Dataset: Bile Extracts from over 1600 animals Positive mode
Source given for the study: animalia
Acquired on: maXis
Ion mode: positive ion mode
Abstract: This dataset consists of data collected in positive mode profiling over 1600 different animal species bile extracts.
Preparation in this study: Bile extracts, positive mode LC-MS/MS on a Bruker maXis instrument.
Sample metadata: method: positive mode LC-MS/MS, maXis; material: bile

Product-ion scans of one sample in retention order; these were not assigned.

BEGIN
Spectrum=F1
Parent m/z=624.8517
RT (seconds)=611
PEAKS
158.960 = 25
200.927 = 5
200.949 = 7
216.919 = 36
218.920 = 11
226.951 = 41
227.957 = 5
284.901 = 5
336.952 = 5
413.975 = 5
415.969 = 7
455.983 = 5
477.983 = 6
540.009 = 26
558.023 = 11
621.920 = 9
622.029 = 100
623.029 = 18
END

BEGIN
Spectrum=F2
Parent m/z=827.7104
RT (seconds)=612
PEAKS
158.962 = 25
200.948 = 9
216.921 = 42
218.913 = 17
226.908 = 7
226.950 = 100
243.935 = 7
264.227 = 7
265.214 = 8
284.908 = 14
294.930 = 11
352.898 = 33
354.899 = 8
420.863 = 8
823.652 = 24
824.557 = 9
824.652 = 13
825.661 = 8
END

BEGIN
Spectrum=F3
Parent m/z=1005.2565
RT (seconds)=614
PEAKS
135.006 = 4
158.961 = 6
200.950 = 5
216.900 = 2
226.955 = 21
270.976 = 4
284.998 = 2
299.056 = 3
336.928 = 3
362.932 = 2
430.865 = 3
430.919 = 7
462.896 = 3
634.897 = 2
1003.012 = 3
1003.249 = 100
1003.727 = 2
1005.252 = 82
END

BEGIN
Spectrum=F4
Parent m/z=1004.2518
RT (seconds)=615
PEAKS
158.969 = 9
200.953 = 4
216.905 = 3
226.953 = 24
336.906 = 3
336.930 = 2
355.056 = 6
358.071 = 3
362.920 = 6
371.098 = 4
402.823 = 2
404.909 = 4
420.834 = 2
430.926 = 7
431.072 = 3
498.914 = 3
1002.720 = 4
1004.250 = 100
END

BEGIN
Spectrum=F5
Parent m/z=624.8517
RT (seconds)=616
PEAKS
149.014 = 10
158.960 = 38
200.949 = 9
204.970 = 5
216.921 = 53
217.005 = 5
218.920 = 16
226.953 = 71
415.973 = 5
475.982 = 7
477.993 = 12
539.968 = 10
540.003 = 13
558.027 = 8
621.940 = 10
622.032 = 100
622.599 = 5
623.026 = 26
END

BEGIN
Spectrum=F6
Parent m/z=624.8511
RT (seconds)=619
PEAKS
158.914 = 6
158.960 = 21
200.953 = 8
216.919 = 36
218.920 = 5
226.951 = 41
227.950 = 7
285.003 = 6
289.937 = 6
352.867 = 5
393.990 = 5
539.933 = 5
539.987 = 11
558.014 = 6
621.888 = 5
621.955 = 20
622.028 = 100
623.038 = 19
END

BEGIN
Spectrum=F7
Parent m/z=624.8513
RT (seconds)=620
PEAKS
158.919 = 7
158.967 = 22
169.995 = 5
200.956 = 11
216.923 = 35
218.923 = 9
226.920 = 7
226.954 = 57
289.954 = 5
351.964 = 5
393.956 = 7
393.996 = 5
475.966 = 6
477.990 = 11
540.004 = 24
621.854 = 5
622.023 = 100
623.030 = 19
END

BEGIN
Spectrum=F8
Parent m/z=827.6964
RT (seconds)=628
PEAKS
158.948 = 8
158.963 = 9
200.948 = 14
216.924 = 33
218.912 = 10
226.953 = 100
227.954 = 8
270.981 = 8
284.970 = 8
352.859 = 16
352.889 = 14
362.927 = 7
368.878 = 7
420.891 = 8
421.878 = 7
430.914 = 16
824.657 = 11
827.697 = 32
END

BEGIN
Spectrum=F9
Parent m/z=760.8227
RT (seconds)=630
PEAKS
158.959 = 18
184.073 = 23
198.958 = 4
200.953 = 10
206.895 = 4
216.873 = 5
216.921 = 51
218.917 = 16
226.950 = 100
270.973 = 6
284.993 = 8
286.979 = 5
352.895 = 22
354.882 = 5
362.940 = 4
422.900 = 7
430.911 = 9
560.257 = 6
END

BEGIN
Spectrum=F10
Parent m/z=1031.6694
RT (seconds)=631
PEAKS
158.964 = 58
216.920 = 8
226.951 = 100
255.975 = 7
270.968 = 6
294.918 = 8
336.925 = 7
352.996 = 6
354.896 = 7
362.927 = 16
378.932 = 6
420.878 = 24
430.910 = 12
488.863 = 10
488.891 = 7
557.847 = 6
837.646 = 18
1028.717 = 7
END

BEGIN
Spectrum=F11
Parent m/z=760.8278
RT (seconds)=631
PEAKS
135.019 = 7
149.021 = 8
158.968 = 18
184.074 = 26
200.947 = 11
216.924 = 36
218.912 = 15
226.890 = 6
226.949 = 100
284.996 = 11
294.932 = 6
336.928 = 7
352.888 = 17
352.932 = 5
354.894 = 7
362.929 = 6
420.891 = 12
469.950 = 5
END

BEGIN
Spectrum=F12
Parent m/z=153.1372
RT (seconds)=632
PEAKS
96.082 = 5
97.079 = 5
98.084 = 10
123.080 = 4
124.109 = 5
125.106 = 9
153.136 = 100
END

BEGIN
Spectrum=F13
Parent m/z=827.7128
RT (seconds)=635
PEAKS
95.084 = 9
158.961 = 22
216.919 = 28
218.914 = 13
226.896 = 8
226.951 = 100
264.271 = 8
270.977 = 8
284.903 = 19
294.938 = 12
352.906 = 11
353.906 = 7
362.923 = 11
420.884 = 9
549.497 = 12
571.491 = 7
573.498 = 13
827.716 = 39
END

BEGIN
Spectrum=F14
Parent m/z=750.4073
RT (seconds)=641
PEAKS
135.000 = 5
200.952 = 7
216.927 = 7
226.952 = 14
270.976 = 10
294.931 = 6
693.339 = 4
696.372 = 4
709.226 = 12
709.260 = 9
709.377 = 100
710.271 = 5
710.384 = 36
711.256 = 6
711.316 = 9
711.378 = 45
712.390 = 17
713.376 = 5
END

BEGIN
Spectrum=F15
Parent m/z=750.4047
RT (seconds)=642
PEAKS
135.002 = 9
175.942 = 5
200.943 = 6
216.923 = 26
218.911 = 5
226.946 = 35
270.945 = 9
270.973 = 12
271.976 = 5
338.957 = 5
344.863 = 5
693.291 = 6
709.382 = 100
710.381 = 46
711.225 = 8
711.383 = 49
712.389 = 20
750.410 = 7
END

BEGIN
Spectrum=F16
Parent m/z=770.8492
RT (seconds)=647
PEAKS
158.961 = 18
200.958 = 3
226.950 = 100
227.948 = 4
228.931 = 2
294.942 = 8
362.925 = 16
430.916 = 7
END

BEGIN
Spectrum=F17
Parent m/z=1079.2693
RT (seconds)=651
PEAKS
158.955 = 7
226.919 = 15
226.954 = 33
243.944 = 3
354.874 = 4
355.068 = 6
356.084 = 5
357.069 = 7
362.926 = 11
403.061 = 4
404.916 = 4
429.083 = 3
430.911 = 6
465.233 = 4
853.745 = 4
1077.000 = 4
1077.262 = 100
1079.265 = 98
END

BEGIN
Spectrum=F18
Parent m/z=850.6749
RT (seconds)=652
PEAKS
158.972 = 5
200.952 = 11
219.203 = 5
226.945 = 24
243.937 = 5
249.917 = 5
277.207 = 5
298.839 = 5
354.896 = 6
362.913 = 7
430.910 = 7
444.945 = 6
573.501 = 6
575.434 = 5
597.464 = 12
640.563 = 5
780.565 = 5
850.680 = 100
END

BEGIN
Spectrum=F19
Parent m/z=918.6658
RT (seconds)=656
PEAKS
158.958 = 12
200.952 = 6
226.949 = 48
266.913 = 8
314.031 = 8
362.936 = 11
430.912 = 7
464.949 = 6
597.459 = 7
850.676 = 100
851.680 = 43
852.473 = 7
852.675 = 31
853.645 = 14
853.732 = 50
853.793 = 9
854.689 = 18
854.735 = 16
END

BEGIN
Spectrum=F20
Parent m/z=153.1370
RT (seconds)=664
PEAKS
96.078 = 16
111.094 = 7
123.092 = 5
125.103 = 8
153.136 = 100
END

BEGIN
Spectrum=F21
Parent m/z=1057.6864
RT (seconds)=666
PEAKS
135.000 = 10
158.933 = 10
158.962 = 46
159.968 = 8
226.949 = 100
227.957 = 13
294.945 = 8
362.919 = 8
379.912 = 10
404.905 = 8
430.923 = 11
447.910 = 12
850.627 = 16
850.684 = 30
851.685 = 11
852.678 = 9
853.712 = 7
873.660 = 7
END

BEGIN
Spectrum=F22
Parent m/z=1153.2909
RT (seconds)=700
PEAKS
158.962 = 9
226.950 = 57
270.978 = 17
336.912 = 9
355.071 = 10
357.066 = 14
362.935 = 19
373.106 = 12
404.906 = 12
430.908 = 15
472.904 = 9
474.936 = 21
540.888 = 12
608.881 = 11
879.749 = 10
1151.196 = 29
1151.289 = 86
1153.299 = 100
END

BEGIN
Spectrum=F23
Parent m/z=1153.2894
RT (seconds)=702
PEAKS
158.956 = 7
158.972 = 12
200.950 = 8
226.950 = 56
270.973 = 12
357.042 = 8
362.932 = 12
406.945 = 10
430.909 = 15
472.873 = 7
474.937 = 13
542.927 = 7
608.881 = 10
610.901 = 6
1150.928 = 7
1151.133 = 8
1151.291 = 100
1153.287 = 82
END

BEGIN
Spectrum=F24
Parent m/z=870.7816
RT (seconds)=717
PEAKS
158.952 = 12
226.902 = 14
226.954 = 100
227.948 = 7
257.005 = 8
270.957 = 9
270.981 = 12
294.930 = 17
325.206 = 6
362.856 = 7
362.919 = 27
364.981 = 8
406.955 = 7
430.910 = 26
447.903 = 7
498.892 = 10
517.876 = 6
634.891 = 8
END

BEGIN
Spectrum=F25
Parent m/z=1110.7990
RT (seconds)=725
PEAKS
158.965 = 8
226.952 = 100
227.948 = 10
270.978 = 11
294.943 = 12
362.929 = 71
420.883 = 9
430.916 = 65
431.918 = 7
431.943 = 9
498.787 = 7
498.902 = 59
566.865 = 16
567.895 = 10
634.876 = 15
702.880 = 17
770.860 = 11
838.835 = 7
END

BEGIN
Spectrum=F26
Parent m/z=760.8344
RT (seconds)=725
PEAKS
135.004 = 6
158.963 = 41
175.952 = 7
184.076 = 31
200.952 = 16
216.920 = 43
218.922 = 21
226.951 = 100
284.903 = 6
284.979 = 7
294.934 = 8
352.847 = 7
352.895 = 24
362.901 = 7
362.929 = 9
420.895 = 7
465.231 = 7
690.613 = 7
END

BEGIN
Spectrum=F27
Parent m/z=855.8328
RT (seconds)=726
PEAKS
109.102 = 6
158.962 = 16
200.952 = 16
216.918 = 6
226.905 = 6
226.951 = 100
243.938 = 17
244.970 = 8
269.998 = 6
294.947 = 8
352.900 = 6
362.932 = 15
379.888 = 6
379.931 = 7
430.907 = 13
447.898 = 28
583.891 = 6
853.713 = 9
END

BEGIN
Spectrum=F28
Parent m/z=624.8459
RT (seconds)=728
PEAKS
158.963 = 47
200.949 = 23
216.918 = 39
218.922 = 12
226.953 = 56
284.994 = 4
294.933 = 6
329.970 = 7
415.972 = 5
455.987 = 7
477.974 = 6
539.995 = 24
540.993 = 5
557.995 = 7
560.272 = 7
622.025 = 100
623.036 = 25
623.332 = 5
END

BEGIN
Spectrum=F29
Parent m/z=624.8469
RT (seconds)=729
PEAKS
158.958 = 19
200.952 = 18
216.892 = 6
216.922 = 20
218.918 = 17
226.950 = 41
331.954 = 6
457.984 = 5
475.951 = 7
475.999 = 9
477.992 = 9
539.999 = 14
558.000 = 9
560.262 = 24
621.915 = 5
622.029 = 100
622.935 = 5
623.035 = 18
END

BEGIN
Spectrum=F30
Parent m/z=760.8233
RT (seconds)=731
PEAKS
158.964 = 8
184.072 = 100
200.951 = 14
216.921 = 23
218.904 = 5
218.922 = 6
226.911 = 6
226.950 = 34
294.935 = 4
336.930 = 5
352.907 = 10
362.917 = 3
558.254 = 4
560.200 = 4
560.265 = 12
561.149 = 3
561.275 = 4
696.228 = 4
END

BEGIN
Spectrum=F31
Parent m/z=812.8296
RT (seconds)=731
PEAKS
158.963 = 6
184.074 = 100
185.080 = 3
200.952 = 38
216.919 = 3
226.947 = 19
243.944 = 5
270.965 = 6
336.885 = 5
336.924 = 20
362.897 = 3
404.919 = 13
430.919 = 4
472.899 = 11
540.838 = 3
540.888 = 4
608.889 = 3
750.587 = 7
END

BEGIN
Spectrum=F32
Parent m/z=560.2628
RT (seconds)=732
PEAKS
149.018 = 2
158.964 = 7
216.923 = 4
218.913 = 2
221.921 = 7
223.913 = 2
226.947 = 15
271.894 = 2
289.839 = 2
289.910 = 11
290.911 = 4
472.804 = 2
557.380 = 2
558.219 = 7
560.264 = 100
END

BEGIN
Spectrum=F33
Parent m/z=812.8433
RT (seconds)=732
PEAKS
158.961 = 12
184.071 = 100
185.066 = 5
200.950 = 44
226.951 = 40
336.926 = 59
362.923 = 7
404.911 = 23
430.921 = 4
472.897 = 23
514.890 = 4
540.881 = 12
566.867 = 5
627.543 = 4
750.564 = 5
751.539 = 5
809.653 = 9
810.650 = 4
END

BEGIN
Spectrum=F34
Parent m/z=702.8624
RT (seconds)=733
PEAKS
158.962 = 20
184.071 = 11
200.953 = 2
226.950 = 100
227.952 = 4
294.937 = 5
362.923 = 12
430.913 = 4
END

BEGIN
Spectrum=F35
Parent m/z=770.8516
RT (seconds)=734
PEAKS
158.961 = 12
226.950 = 100
227.951 = 4
294.936 = 6
362.925 = 41
363.927 = 2
430.833 = 2
430.911 = 34
498.903 = 7
566.890 = 3
634.878 = 3
END

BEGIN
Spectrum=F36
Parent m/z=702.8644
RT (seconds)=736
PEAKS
158.962 = 18
184.072 = 13
226.950 = 100
227.952 = 3
294.940 = 3
362.927 = 11
430.914 = 4
END

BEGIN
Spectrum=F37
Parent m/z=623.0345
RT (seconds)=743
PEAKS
289.946 = 8
291.937 = 8
331.946 = 13
333.945 = 6
351.969 = 9
393.971 = 32
413.976 = 14
415.958 = 20
455.987 = 25
456.992 = 6
457.984 = 8
475.989 = 21
477.991 = 45
540.006 = 100
541.017 = 11
558.012 = 43
559.026 = 6
623.034 = 96
END

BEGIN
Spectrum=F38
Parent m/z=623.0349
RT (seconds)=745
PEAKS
289.943 = 7
329.953 = 7
331.954 = 12
351.958 = 13
352.948 = 6
391.972 = 6
393.970 = 18
395.971 = 7
413.979 = 16
415.975 = 15
455.982 = 16
457.980 = 7
475.989 = 23
477.990 = 38
540.007 = 100
541.001 = 12
558.011 = 26
623.031 = 88
END

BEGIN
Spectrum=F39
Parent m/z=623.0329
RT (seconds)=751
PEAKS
289.940 = 7
331.954 = 12
333.948 = 9
351.955 = 6
353.952 = 8
393.970 = 25
395.969 = 6
413.977 = 16
415.967 = 14
455.986 = 19
457.980 = 10
475.989 = 20
477.987 = 42
539.908 = 7
540.006 = 100
541.010 = 12
558.020 = 37
623.032 = 99
END

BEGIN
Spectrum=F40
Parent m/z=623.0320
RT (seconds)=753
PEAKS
245.933 = 6
269.935 = 7
289.942 = 8
291.937 = 7
331.956 = 15
333.948 = 6
351.957 = 9
393.971 = 24
413.977 = 19
415.976 = 15
455.986 = 18
457.983 = 9
475.995 = 22
477.987 = 39
540.007 = 100
541.006 = 13
558.016 = 34
623.032 = 90
END

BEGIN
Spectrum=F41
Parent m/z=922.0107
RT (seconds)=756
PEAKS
301.139 = 11
603.035 = 4
622.029 = 9
622.075 = 5
643.998 = 6
656.415 = 5
732.510 = 4
745.976 = 5
826.672 = 4
922.014 = 100
END

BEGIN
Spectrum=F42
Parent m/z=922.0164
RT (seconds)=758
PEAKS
301.125 = 6
621.964 = 6
622.035 = 12
624.334 = 5
662.771 = 5
780.759 = 5
894.521 = 7
922.012 = 100
END

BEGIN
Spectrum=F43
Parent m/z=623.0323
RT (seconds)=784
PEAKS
267.943 = 5
269.937 = 6
287.947 = 5
289.943 = 8
331.955 = 14
351.958 = 8
393.969 = 24
395.963 = 6
413.974 = 15
415.976 = 15
455.986 = 23
457.983 = 7
475.992 = 26
477.987 = 40
540.005 = 100
541.009 = 10
558.015 = 38
623.032 = 88
END

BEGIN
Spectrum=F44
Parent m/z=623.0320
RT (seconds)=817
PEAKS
269.937 = 6
289.943 = 7
329.958 = 5
331.956 = 13
351.958 = 8
353.955 = 6
373.967 = 5
393.970 = 23
413.976 = 15
415.973 = 13
455.987 = 23
457.983 = 6
475.994 = 21
477.990 = 33
540.007 = 100
541.012 = 11
558.015 = 33
623.033 = 85
END
